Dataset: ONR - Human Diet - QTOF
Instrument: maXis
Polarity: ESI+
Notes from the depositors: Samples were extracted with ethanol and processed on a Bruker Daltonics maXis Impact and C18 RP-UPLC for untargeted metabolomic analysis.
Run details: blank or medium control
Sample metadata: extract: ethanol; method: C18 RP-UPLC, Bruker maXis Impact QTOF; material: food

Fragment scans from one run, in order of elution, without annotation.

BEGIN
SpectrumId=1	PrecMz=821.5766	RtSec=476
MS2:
146.9795 92; 184.0737 999; 185.0763 82; 570.5255 61; 694.5182 121; 695.5214 73
753.5837 180; 754.5823 84; 818.6122 71; 819.6063 83
END

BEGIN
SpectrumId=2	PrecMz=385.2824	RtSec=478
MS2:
162.9466 322; 163.9514 306; 180.9591 218; 198.9708 509; 216.9784 299; 240.0308 200
264.2692 605; 324.3269 999; 376.2792 567; 376.7781 371
END

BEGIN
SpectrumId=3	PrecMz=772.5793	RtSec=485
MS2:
184.0732 544; 185.0769 51; 195.0029 90; 341.3051 47; 363.2905 44; 387.2907 50
629.5499 999; 630.5532 388; 631.5562 113; 731.4971 57
END

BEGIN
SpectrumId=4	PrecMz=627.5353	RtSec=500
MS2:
95.0847 85; 203.1791 57; 341.3027 225; 342.3065 91; 479.9931 49; 542.0130 203
623.9684 42; 624.0317 999; 625.0362 170; 627.5311 177
END

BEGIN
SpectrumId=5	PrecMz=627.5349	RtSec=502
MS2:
91.0547 50; 95.0839 70; 109.0982 59; 140.0704 56; 203.1807 79; 341.3057 224
542.0094 166; 624.0350 999; 625.0361 284; 627.5361 222
END

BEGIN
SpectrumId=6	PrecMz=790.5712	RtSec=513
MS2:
146.9811 115; 184.0731 999; 185.0759 109; 585.5249 40; 603.5342 437; 604.5379 186
607.5064 84; 731.4968 275; 732.5024 131; 790.5707 191
END

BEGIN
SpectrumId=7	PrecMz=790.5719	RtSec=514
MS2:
146.9815 106; 184.0732 999; 185.0768 86; 603.5353 362; 604.5386 185; 607.5065 85
608.5099 46; 731.4987 294; 732.5013 124; 790.5731 200
END

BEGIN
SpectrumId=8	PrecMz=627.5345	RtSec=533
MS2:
203.1787 75; 269.9377 62; 341.3073 217; 342.3091 87; 542.0076 138; 560.0168 79
624.0328 999; 625.0372 266; 625.3131 55; 627.5356 248
END

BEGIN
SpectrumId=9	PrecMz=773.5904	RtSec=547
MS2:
124.9989 23; 184.0731 999; 185.0763 180; 186.0774 71; 629.5509 101; 630.5517 51
770.5947 56
END

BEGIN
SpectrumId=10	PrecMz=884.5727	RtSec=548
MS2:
203.1780 53; 269.2254 62; 283.0198 138; 341.3049 520; 342.3067 84; 627.5353 999
628.5389 315; 757.5181 45; 816.5851 88; 817.5855 67
END

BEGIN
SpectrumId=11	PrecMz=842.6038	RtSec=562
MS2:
146.9816 545; 184.0734 999; 185.0765 206; 637.5577 168; 654.5515 245; 659.5396 327
781.5171 148; 783.5292 964; 784.5341 530; 842.6019 678
END

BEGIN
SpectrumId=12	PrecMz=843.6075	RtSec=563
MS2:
86.0964 135; 146.9813 379; 184.0730 464; 637.5612 219; 659.5339 373; 660.5451 128
781.5142 113; 783.5302 999; 784.5304 340; 843.6066 439
END

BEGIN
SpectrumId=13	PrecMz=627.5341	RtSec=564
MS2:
133.1025 67; 341.3025 120; 342.3074 51; 478.0073 53; 540.0007 66; 542.0067 140
624.0334 999; 624.5867 51; 625.0372 244; 627.5372 108
END

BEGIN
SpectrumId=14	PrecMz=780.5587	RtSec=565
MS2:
146.9816 267; 184.0731 999; 185.0772 40; 387.2889 90; 577.5195 76; 599.5013 158
600.5050 62; 723.4932 156; 724.4961 62; 780.5515 39
END

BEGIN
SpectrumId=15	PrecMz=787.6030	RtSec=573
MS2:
146.9817 134; 184.0732 999; 185.0764 62; 600.5056 43; 601.5100 53; 603.5344 66
725.5004 52; 731.4978 44; 784.5750 120; 785.5834 34
END

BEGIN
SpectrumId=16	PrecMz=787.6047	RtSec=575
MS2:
146.9817 129; 184.0731 999; 185.0762 67; 600.5049 45; 601.5076 47; 603.5350 52
724.4979 35; 725.5012 51; 784.5750 108; 785.5801 37
END

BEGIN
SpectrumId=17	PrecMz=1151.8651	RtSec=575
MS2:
146.9813 125; 184.0732 999; 599.5021 122; 723.4963 211; 756.5496 128; 760.5859 367
761.5887 147; 782.5662 749; 783.5701 334; 784.5737 102
END

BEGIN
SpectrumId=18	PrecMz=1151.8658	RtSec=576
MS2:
146.9816 163; 184.0732 999; 599.5004 116; 723.4937 195; 724.4993 79; 756.5505 97
760.5859 264; 761.5868 164; 782.5665 644; 783.5713 309
END

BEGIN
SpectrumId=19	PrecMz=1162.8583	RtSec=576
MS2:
146.9817 159; 184.0730 375; 577.5209 62; 599.5013 145; 723.4960 260; 724.4946 121
760.5819 74; 782.5668 999; 783.5710 423; 784.5736 107
END

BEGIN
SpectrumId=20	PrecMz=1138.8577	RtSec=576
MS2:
146.9820 108; 184.0730 999; 723.4948 120; 734.5693 70; 756.5513 183; 757.5547 90
760.5862 195; 761.5876 115; 782.5659 487; 783.5740 237
END

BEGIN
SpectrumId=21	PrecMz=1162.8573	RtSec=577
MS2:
146.9813 230; 184.0732 412; 599.5005 154; 600.5043 65; 723.4933 323; 724.4977 103
760.5846 79; 782.5675 999; 783.5706 435; 784.5722 121
END

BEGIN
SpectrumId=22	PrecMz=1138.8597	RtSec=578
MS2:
146.9814 127; 184.0731 999; 185.0763 83; 723.4950 97; 734.5715 92; 756.5516 148
760.5832 233; 761.5876 101; 782.5674 457; 783.5703 191
END

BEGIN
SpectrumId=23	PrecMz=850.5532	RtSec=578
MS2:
146.9814 313; 184.0719 247; 577.5247 84; 599.5018 260; 600.4995 108; 723.4913 295
724.5026 216; 782.5670 999; 783.5724 526; 784.5764 92
END

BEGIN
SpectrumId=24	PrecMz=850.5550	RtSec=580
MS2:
146.9811 385; 184.0737 168; 577.5208 143; 599.5044 242; 600.5029 115; 723.4945 365
724.4938 144; 782.5665 999; 783.5665 448; 784.5778 139
END

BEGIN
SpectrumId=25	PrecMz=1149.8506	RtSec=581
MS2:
146.9821 121; 184.0733 999; 185.0768 82; 599.5016 100; 723.4941 213; 760.5851 386
761.5913 173; 782.5671 742; 783.5718 324; 784.5742 85
END

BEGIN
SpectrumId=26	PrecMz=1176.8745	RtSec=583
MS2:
146.9816 175; 184.0732 999; 723.4955 175; 724.4957 98; 760.5840 294; 761.5906 101
782.5668 775; 783.5707 331; 784.5724 101; 832.5845 203
END

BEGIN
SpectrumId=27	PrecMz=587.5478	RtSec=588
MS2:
558.0127 36; 587.5483 999
END

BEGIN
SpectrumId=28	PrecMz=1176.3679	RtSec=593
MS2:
146.9819 323; 184.0734 999; 599.5015 202; 723.4929 300; 724.4982 140; 760.5871 275
782.5667 882; 783.5707 465; 808.5865 339; 809.5897 147
END

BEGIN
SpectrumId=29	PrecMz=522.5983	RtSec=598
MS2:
184.0731 232; 185.0763 18; 194.0910 16; 298.3568 19; 522.5962 999
END

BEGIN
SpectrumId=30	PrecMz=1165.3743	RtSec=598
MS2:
146.9815 170; 184.0733 419; 599.5014 139; 600.5071 69; 723.4933 270; 724.4995 120
760.5858 113; 782.5663 999; 783.5714 447; 784.5770 123
END

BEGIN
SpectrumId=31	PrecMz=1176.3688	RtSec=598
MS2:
146.9803 182; 184.0732 749; 599.5013 145; 723.4941 229; 724.4953 113; 760.5828 184
782.5671 999; 783.5722 417; 808.5798 251; 809.5828 129
END

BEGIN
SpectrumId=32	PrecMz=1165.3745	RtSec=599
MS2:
146.9811 182; 184.0734 460; 599.5027 175; 600.5031 74; 723.4950 294; 724.4990 126
760.5852 103; 782.5672 999; 783.5712 501; 784.5748 135
END

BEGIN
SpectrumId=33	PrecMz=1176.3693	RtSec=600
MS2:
146.9821 240; 184.0734 828; 599.5040 133; 723.4974 223; 724.4998 132; 760.5905 139
782.5658 999; 783.5688 428; 808.5825 233; 809.5876 142
END

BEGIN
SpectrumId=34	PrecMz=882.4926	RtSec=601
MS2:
184.0722 264; 283.0187 244; 303.9846 73; 305.9816 999; 306.9834 249; 341.3040 230
627.5336 491; 628.5369 134; 761.5898 97; 882.4918 440
END

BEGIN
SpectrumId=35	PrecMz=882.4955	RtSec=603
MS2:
184.0745 316; 283.0188 287; 305.9799 999; 306.9837 209; 307.9822 76; 341.3046 190
627.5307 385; 628.5414 75; 816.5834 59; 882.4889 527
END

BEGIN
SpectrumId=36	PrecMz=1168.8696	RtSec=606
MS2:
146.9811 112; 184.0732 999; 723.4969 131; 760.5851 211; 761.5876 129; 782.5684 511
783.5721 261; 784.5719 80; 808.5832 115; 809.5829 91
END

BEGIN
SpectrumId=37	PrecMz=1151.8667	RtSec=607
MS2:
146.9815 109; 184.0732 999; 185.0760 65; 599.5037 83; 723.4919 154; 760.5859 314
761.5881 141; 782.5670 522; 783.5705 216; 784.5762 55
END

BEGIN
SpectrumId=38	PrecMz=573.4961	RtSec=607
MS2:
184.0734 119; 570.5244 57; 571.5225 73; 573.4989 999
END

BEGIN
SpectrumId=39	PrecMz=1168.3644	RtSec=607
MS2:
146.9821 135; 184.0735 999; 599.5007 106; 723.4930 143; 760.5844 200; 761.5868 116
782.5672 507; 783.5693 304; 784.5742 118; 808.5817 172
END

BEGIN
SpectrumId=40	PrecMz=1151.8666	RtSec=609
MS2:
146.9822 94; 184.0735 999; 599.5021 93; 723.4954 162; 724.4965 72; 760.5854 381
761.5886 175; 782.5677 588; 783.5699 274; 784.5714 69
END

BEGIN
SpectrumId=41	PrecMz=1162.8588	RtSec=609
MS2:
146.9814 164; 184.0732 569; 599.5005 172; 723.4941 276; 724.4971 101; 760.5856 139
782.5676 999; 783.5693 447; 784.5754 131; 808.5812 83
END

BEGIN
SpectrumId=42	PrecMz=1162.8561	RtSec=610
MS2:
146.9818 177; 184.0734 524; 599.5032 160; 723.4923 290; 724.4950 104; 760.5849 130
782.5675 999; 783.5719 439; 784.5759 122; 808.5836 87
END

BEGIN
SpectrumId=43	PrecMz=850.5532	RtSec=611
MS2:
146.9813 328; 184.0715 103; 577.5220 145; 599.5052 336; 600.4968 89; 669.5864 198
723.4939 428; 724.5043 132; 782.5652 999; 783.5716 513
END

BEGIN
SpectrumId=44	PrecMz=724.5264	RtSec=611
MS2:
164.0075 126; 307.3004 144; 337.2741 999; 338.2787 142; 339.2867 445; 390.2777 111
392.2897 177; 681.4885 125; 683.4993 100; 724.5208 122
END

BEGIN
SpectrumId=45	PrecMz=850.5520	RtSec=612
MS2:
146.9817 347; 184.0738 143; 577.5198 150; 599.4991 418; 600.5004 110; 723.4982 279
724.4943 122; 782.5706 999; 783.5706 647; 784.5624 182
END

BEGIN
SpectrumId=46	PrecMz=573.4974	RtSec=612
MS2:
184.0722 166; 570.5237 84; 571.4730 46; 571.5227 90; 573.4957 999
END

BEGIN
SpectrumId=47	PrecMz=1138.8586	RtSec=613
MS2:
146.9817 75; 184.0732 999; 599.5065 94; 723.4962 103; 724.4934 81; 756.5479 96
760.5878 229; 761.5858 125; 782.5676 370; 783.5768 131
END

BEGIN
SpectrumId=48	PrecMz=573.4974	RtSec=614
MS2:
184.0736 129; 570.5309 58; 571.4103 41; 571.4823 59; 571.5204 68; 573.4943 999
END

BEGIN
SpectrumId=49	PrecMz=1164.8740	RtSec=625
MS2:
146.9824 200; 184.0731 784; 599.5016 158; 723.4934 257; 724.4957 114; 760.5855 194
782.5665 999; 783.5712 460; 784.5786 134; 808.5801 122
END

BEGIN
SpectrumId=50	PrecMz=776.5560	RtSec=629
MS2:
86.0973 131; 146.9814 994; 184.0733 999; 185.0757 92; 387.2896 168; 391.3206 90
577.5207 498; 599.5011 709; 723.4922 444; 776.5557 95
END

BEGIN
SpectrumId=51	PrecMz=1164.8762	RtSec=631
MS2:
146.9819 220; 184.0732 851; 599.5018 131; 723.4938 309; 724.4949 150; 760.5864 228
761.5914 112; 782.5671 999; 783.5690 501; 784.5688 145
END

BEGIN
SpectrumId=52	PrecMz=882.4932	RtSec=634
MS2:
104.1058 46; 184.0742 77; 283.0207 239; 303.9854 80; 305.9812 999; 306.9825 180
341.3033 52; 627.5367 151; 880.4843 54; 882.4940 386
END

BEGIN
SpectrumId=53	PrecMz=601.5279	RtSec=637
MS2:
557.5004 24; 558.0164 12; 585.5256 9; 599.3675 10; 599.4674 9; 599.5107 18
601.5281 999
END

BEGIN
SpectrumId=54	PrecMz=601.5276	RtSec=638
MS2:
179.0681 19; 179.1011 18; 197.0776 18; 295.1509 25; 557.5033 76; 558.5042 78
599.3728 18; 599.4894 23; 599.5276 29; 601.5277 999
END

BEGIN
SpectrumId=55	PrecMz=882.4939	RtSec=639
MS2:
146.9839 66; 283.0194 214; 303.9852 83; 305.9803 999; 306.9808 213; 307.9862 55
341.3060 81; 603.5464 68; 627.5333 135; 882.4911 500
END

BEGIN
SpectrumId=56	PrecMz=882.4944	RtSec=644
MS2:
104.1068 46; 184.0726 85; 283.0209 133; 303.9868 41; 305.9810 999; 306.9833 146
627.5388 114; 797.5165 79; 880.4896 40; 882.4931 332
END

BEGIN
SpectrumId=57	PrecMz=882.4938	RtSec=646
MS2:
184.0728 46; 283.0177 194; 303.9860 47; 305.9802 999; 306.9830 205; 307.9855 75
341.3011 77; 603.5442 57; 627.5437 48; 882.4908 409
END

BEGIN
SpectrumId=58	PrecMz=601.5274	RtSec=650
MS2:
123.0437 25; 181.0815 33; 211.0909 23; 217.1022 22; 543.4747 22; 557.5097 23
599.3301 34; 599.4281 24; 599.4845 39; 601.5287 999
END

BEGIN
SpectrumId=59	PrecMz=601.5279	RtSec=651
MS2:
165.0512 34; 193.0847 33; 253.1376 41; 309.1392 33; 543.4374 42; 557.5042 44
598.5305 44; 599.3492 33; 599.5024 121; 601.5288 999
END

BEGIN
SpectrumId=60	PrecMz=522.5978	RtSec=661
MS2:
123.0408 20; 181.0824 21; 184.0726 174; 195.0945 20; 223.0942 29; 235.1280 21
237.1039 20; 519.3077 23; 519.3451 20; 522.5977 999
END
